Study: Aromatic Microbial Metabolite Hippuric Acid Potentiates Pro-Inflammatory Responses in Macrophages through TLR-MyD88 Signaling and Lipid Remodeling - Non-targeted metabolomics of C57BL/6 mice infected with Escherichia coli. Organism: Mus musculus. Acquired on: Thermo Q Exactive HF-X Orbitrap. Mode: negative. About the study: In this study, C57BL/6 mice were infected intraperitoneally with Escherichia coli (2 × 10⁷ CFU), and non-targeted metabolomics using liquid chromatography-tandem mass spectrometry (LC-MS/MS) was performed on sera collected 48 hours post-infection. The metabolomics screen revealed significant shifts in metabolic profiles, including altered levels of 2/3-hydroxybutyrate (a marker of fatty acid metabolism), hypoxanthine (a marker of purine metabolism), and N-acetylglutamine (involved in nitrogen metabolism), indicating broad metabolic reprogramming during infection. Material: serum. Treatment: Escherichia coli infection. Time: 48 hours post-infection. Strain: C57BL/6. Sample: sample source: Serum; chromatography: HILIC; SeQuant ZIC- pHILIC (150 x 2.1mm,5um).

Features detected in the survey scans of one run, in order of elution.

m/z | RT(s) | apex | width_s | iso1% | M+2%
336.898 | 553 | 5.2e5 | 20 | 20 | 16
190.018 | 553 | 5.0e5 | 10 | - | -
175.047 | 553 | 4.7e5 | 9 | - | -
261.073 | 553 | 4.2e5 | 9 | - | -
168.028 | 553 | 3.8e5 | 9 | - | -
129.067 | 553 | 2.8e5 | 8 | - | -
121.029 | 554 | 1.8e6 | 7 | - | -
247.094 | 554 | 1.7e6 | 8 | 10 | -
199.025 | 554 | 1.2e6 | 10 | - | -
76.970 | 554 | 9.6e5 | 17 | - | -
160.061 | 554 | 4.8e5 | 7 | - | -
320.011 | 554 | 3.3e5 | 7 | - | -
89.036 | 554 | 2.4e5 | 9 | - | -
132.041 | 554 | 2.2e5 | 10 | - | -
228.028 | 556 | 5.7e5 | 6 | - | -
227.044 | 556 | 5.6e5 | 8 | - | -
265.083 | 556 | 3.5e5 | 7 | - | -
146.051 | 556 | 2.4e5 | 11 | - | -
307.103 | 556 | 2.4e5 | 10 | - | -
250.010 | 556 | 2.3e5 | 7 | - | -
131.046 | 557 | 1.6e6 | 9 | - | -
116.928 | 557 | 1.5e6 | 14 | - | -
264.041 | 557 | 1.4e6 | 10 | 6 | -
173.003 | 557 | 5.5e5 | 10 | - | -
267.072 | 557 | 4.5e5 | 9 | - | -
304.115 | 557 | 2.8e5 | 9 | - | -
390.981 | 557 | 2.5e5 | 11 | - | -
249.026 | 557 | 2.3e5 | 8 | - | -
276.066 | 557 | 2.3e5 | 8 | - | -
194.906 | 558 | 3.8e6 | 10 | - | -
193.035 | 558 | 2.0e6 | 10 | 7 | -
101.061 | 558 | 1.9e6 | 12 | - | -
174.041 | 558 | 1.4e6 | 3 | - | -
220.065 | 558 | 3.6e5 | 9 | - | -
159.030 | 559 | 1.9e6 | 3 | - | -
214.049 | 559 | 1.4e6 | 3 | - | -
273.002 | 559 | 2.4e5 | 9 | - | -
84.009 | 560 | 2.9e6 | 42 | - | -
258.877 | 560 | 8.4e5 | 9 | - | -
262.926 | 560 | 4.0e5 | 10 | - | -
